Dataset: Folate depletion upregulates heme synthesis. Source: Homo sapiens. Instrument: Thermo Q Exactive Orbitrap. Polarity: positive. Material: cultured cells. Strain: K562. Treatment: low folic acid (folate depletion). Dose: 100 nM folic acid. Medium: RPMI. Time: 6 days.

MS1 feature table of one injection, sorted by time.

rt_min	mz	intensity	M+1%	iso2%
1.65	464.373	9.5e5	29	-
1.65	880.585	9.3e5	60	-
1.65	692.557	9.2e5	44	-
1.65	87.176	8.6e5	-	-
1.65	842.660	8.5e5	44	-
1.65	738.506	8.4e5	41	-
1.65	89.618	8.1e5	-	-
1.65	822.600	8.1e5	47	-
1.65	722.510	8.1e5	73	-
1.65	87.623	7.4e5	-	-
1.65	86.950	7.2e5	-	-
1.65	89.841	7.1e5	-	-
1.65	820.584	7.1e5	-	-
1.65	89.954	7.0e5	-	-
1.65	882.600	6.9e5	-	-
1.65	778.574	6.4e5	-	-
1.65	87.063	6.3e5	-	-
1.65	90.066	5.8e5	-	-
1.65	92.732	5.3e5	-	-
1.65	690.506	5.1e5	-	-
1.65	728.558	5.0e5	-	-
1.65	190.145	5.0e5	-	-
1.65	654.331	4.6e5	-	-
1.65	89.617	4.6e5	-	-
1.65	752.520	4.5e5	-	-
1.65	816.586	4.4e5	83	-
1.65	828.551	4.4e5	-	-
1.65	86.728	4.4e5	-	-
1.65	89.952	3.9e5	-	-
1.65	87.734	3.8e5	-	-
1.65	82.951	3.5e5	-	-
1.65	89.729	3.4e5	-	-
1.65	167.034	3.3e5	-	-
1.65	740.557	3.2e5	-	-
1.65	78.615	3.1e5	-	-
1.65	92.957	3.1e5	-	-
1.65	82.728	3.1e5	-	-
1.65	700.528	3.0e5	-	-
1.65	90.176	2.9e5	-	-
1.65	85.842	2.8e5	-	-
1.65	90.514	2.8e5	-	-
1.65	351.243	2.5e5	-	-
1.65	90.178	2.5e5	-	-
1.65	879.574	2.4e5	-	-
1.65	90.290	2.4e5	-	-
1.65	86.066	2.0e5	-	-
1.65	82.731	1.9e5	-	-
1.69	818.604	1.4e6	75	-
1.69	716.558	1.3e6	57	-
1.69	81.393	1.3e6	-	-
1.69	84.284	1.3e6	-	-
1.69	256.850	1.2e6	51	-
1.69	81.506	1.0e6	-	-
1.69	764.558	1.0e6	48	-
1.69	84.396	9.3e5	-	-
1.69	761.659	9.1e5	-	-
1.69	690.543	9.1e5	-	-
1.69	78.504	7.4e5	-	-
1.69	84.730	6.3e5	-	-
1.69	702.541	6.3e5	-	-
1.69	821.588	6.1e5	-	-
1.69	81.504	5.7e5	-	-
1.69	84.395	5.3e5	-	-
1.69	692.522	5.1e5	-	-
1.69	78.502	4.3e5	-	-
1.69	826.630	4.3e5	-	-
1.69	87.174	3.9e5	-	-
1.69	87.062	3.6e5	-	-
1.69	78.173	3.3e5	-	-
1.69	82.952	3.2e5	-	-
1.69	81.617	3.2e5	-	-
1.69	81.730	3.1e5	-	-
1.69	87.621	2.8e5	-	-
1.69	86.726	2.8e5	-	-
1.69	82.726	2.2e5	-	-
1.69	113.133	2.2e5	-	-
1.69	92.843	2.1e5	-	-
1.72	785.649	8.7e5	-	-
1.72	729.591	6.0e5	-	-
1.72	429.373	5.9e5	-	-
1.72	689.559	5.5e5	-	-
1.72	731.605	5.2e5	-	-
1.72	369.352	4.7e5	-	-
1.72	78.174	4.6e5	-	-
1.72	300.199	3.9e5	-	-
1.72	78.614	2.0e5	-	-
1.76	338.342	1.4e6	-	-
1.76	401.341	1.1e6	-	-
1.76	691.545	4.9e5	-	-
1.76	249.185	4.6e5	-	-
1.76	415.212	4.2e5	-	-
1.76	709.547	3.5e5	-	-
1.79	327.008	1.4e6	-	-
1.79	329.005	1.2e6	-	-
1.79	374.145	9.8e5	-	-
1.79	304.175	8.6e5	-	-
1.79	329.087	4.4e5	-	-
1.79	344.134	4.4e5	-	-
1.79	331.002	3.9e5	-	-
1.79	387.193	3.1e5	-	-
